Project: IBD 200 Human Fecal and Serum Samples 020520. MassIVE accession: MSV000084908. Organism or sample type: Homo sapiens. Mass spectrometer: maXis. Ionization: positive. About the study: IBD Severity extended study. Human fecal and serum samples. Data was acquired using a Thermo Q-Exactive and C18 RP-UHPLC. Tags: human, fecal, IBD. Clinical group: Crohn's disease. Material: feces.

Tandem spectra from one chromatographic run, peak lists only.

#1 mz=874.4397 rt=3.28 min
213.085:61
401.204:999
402.202:223
447.225:52
456.204:107
474.221:62
502.256:170
503.244:50
611.253:49
644.004:46
758.605:50
838.412:52
856.398:102

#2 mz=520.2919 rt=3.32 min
70.065:213
71.066:85
72.081:70
86.095:162
120.079:593
129.101:84
143.118:459
171.114:225
203.102:999
204.106:125
217.129:68
279.134:513
280.133:113
350.169:88

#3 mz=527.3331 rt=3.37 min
70.065:90
84.080:41
86.096:177
102.053:70
141.101:84
155.120:73
183.114:158
187.106:489
188.107:45
200.139:999
201.142:144
228.134:445
229.145:52
341.220:40

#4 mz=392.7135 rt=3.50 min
84.044:91
102.054:104
110.071:119
120.080:999
136.075:108
166.060:141
166.085:603
192.076:211
209.101:786
210.104:92
211.145:90
322.185:756
323.190:190
376.196:108

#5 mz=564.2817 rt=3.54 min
120.081:301
187.108:718
217.082:545
226.155:367
237.124:247
245.075:999
280.138:231
328.115:260
346.126:216
355.201:233
393.223:181
491.178:223
520.275:932
521.279:471

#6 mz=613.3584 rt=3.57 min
72.080:610
185.092:864
201.121:771
214.119:898
365.232:567
387.224:999
406.928:508
454.205:805
459.151:542
557.193:567
610.297:576

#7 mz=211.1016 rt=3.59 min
67.054:63
84.959:65
103.055:89
121.063:124
123.043:999
124.049:46
149.057:185

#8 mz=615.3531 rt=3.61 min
70.065:170
86.096:167
157.097:327
167.081:332
185.090:666
201.123:595
203.137:282
229.118:210
280.163:382
298.176:249
387.223:999
388.226:255
413.203:143
613.338:290

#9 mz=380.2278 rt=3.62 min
84.044:61
86.097:337
101.071:117
110.069:51
120.079:303
126.127:64
129.099:59
142.121:149
143.118:135
166.086:91
177.092:100
187.143:999
188.144:73
215.133:74

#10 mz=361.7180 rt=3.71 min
84.080:153
86.096:590
87.056:86
120.080:320
128.106:103
129.101:999
173.128:949
174.131:61
209.090:160
226.117:339
244.129:212
275.136:64
279.176:59
304.165:66

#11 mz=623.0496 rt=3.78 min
331.954:88
351.961:64
393.971:196
395.964:55
413.978:127
415.971:116
455.989:214
457.983:61
475.992:195
477.990:377
540.007:999
541.010:126
558.017:338
559.016:57

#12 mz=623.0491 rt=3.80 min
289.942:56
331.954:61
351.959:70
393.969:159
413.976:110
415.972:90
455.988:151
457.984:49
475.994:171
477.990:342
540.006:999
541.010:129
558.018:340
559.020:47

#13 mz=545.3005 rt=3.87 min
70.066:299
81.032:211
86.096:405
89.059:999
120.080:585
133.085:622
180.103:399
185.163:288
215.140:333
229.118:305
229.153:238
267.131:288
357.144:258
542.273:325

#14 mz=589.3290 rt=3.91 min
87.043:629
142.055:527
173.080:480
215.144:653
228.133:448
271.113:488
329.158:637
331.179:448
349.191:558
559.296:496
586.047:999
586.800:826
587.048:503

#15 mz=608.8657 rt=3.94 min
129.101:545
133.085:999
229.064:404
509.155:439

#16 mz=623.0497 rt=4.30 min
331.955:95
353.955:53
393.970:186
413.976:98
415.974:131
455.987:184
457.987:55
475.994:174
477.989:336
540.006:999
541.013:95
558.017:316

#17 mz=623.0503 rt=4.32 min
289.941:51
331.954:84
351.960:74
353.955:43
393.970:158
413.976:138
415.973:115
455.988:146
457.984:45
475.993:212
477.988:362
540.007:999
541.013:106
558.017:305

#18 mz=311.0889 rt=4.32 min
92.049:380
108.044:583
109.047:74
127.050:51
141.052:45
154.061:161
155.066:48
156.011:309
156.076:999
157.078:77
173.058:127
218.020:83
230.075:47
245.102:76

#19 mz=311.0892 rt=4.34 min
92.049:467
108.044:646
125.058:43
127.049:61
141.052:109
154.061:147
155.068:50
156.011:215
156.076:999
157.080:51
173.058:120
218.022:45
230.079:72
245.104:74

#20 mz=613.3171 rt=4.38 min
195.036:34
202.085:92
307.122:34
313.150:91
321.159:44
325.152:96
365.146:999
366.154:418
367.160:65
446.246:49
490.231:306
491.230:115
492.246:52
569.304:38

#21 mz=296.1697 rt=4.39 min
105.070:176
110.060:383
124.075:999
125.082:558
126.090:182
136.076:171
164.072:278
177.091:122
189.021:228
207.029:170
211.123:130
225.136:137
282.136:134
285.164:472

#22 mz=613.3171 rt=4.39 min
202.084:91
313.151:199
321.158:84
322.161:43
325.151:122
365.148:999
366.152:373
367.162:47
446.245:45
489.219:55
490.229:302
491.240:110
492.244:47
569.308:45

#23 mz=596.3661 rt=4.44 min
343.165:602
344.171:999
345.175:438
346.178:76
468.247:203
469.253:200
470.261:153
471.266:51
593.330:292
594.332:193

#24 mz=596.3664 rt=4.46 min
166.087:24
343.166:450
344.172:999
345.174:400
346.172:50
467.237:35
468.245:162
469.252:182
470.259:150
471.267:28
593.331:230
594.332:123
596.360:33

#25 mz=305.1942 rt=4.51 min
74.931:23
120.080:197
121.088:195
122.092:26
123.081:27
162.090:79
163.090:26
180.102:999
181.106:84

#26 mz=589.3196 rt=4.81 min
299.140:93
343.162:83
344.173:135
346.192:100
348.205:199
392.195:83
406.215:95
421.234:217
462.207:87
464.217:999
465.225:544
466.233:822
467.237:319
468.248:79

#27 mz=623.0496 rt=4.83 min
331.955:100
351.961:72
393.969:168
413.977:117
415.971:149
455.989:148
457.983:56
475.993:196
477.988:411
478.989:47
540.006:999
541.006:115
558.018:315

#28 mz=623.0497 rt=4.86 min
289.942:52
331.953:85
351.960:59
393.971:212
413.977:103
415.973:133
455.987:189
475.994:231
477.989:372
540.006:999
541.009:99
558.016:309

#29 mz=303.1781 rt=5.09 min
124.075:264
187.124:133
200.093:148
213.105:172
214.109:127
215.116:291
215.156:126
226.119:145
227.121:134
228.127:200
229.136:165
230.140:225
243.149:999
244.153:126

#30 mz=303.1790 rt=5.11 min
121.090:85
124.075:86
166.086:97
199.088:107
213.103:181
214.113:109
215.117:360
226.122:93
227.117:114
228.125:123
229.132:118
230.140:158
243.148:999
244.152:117
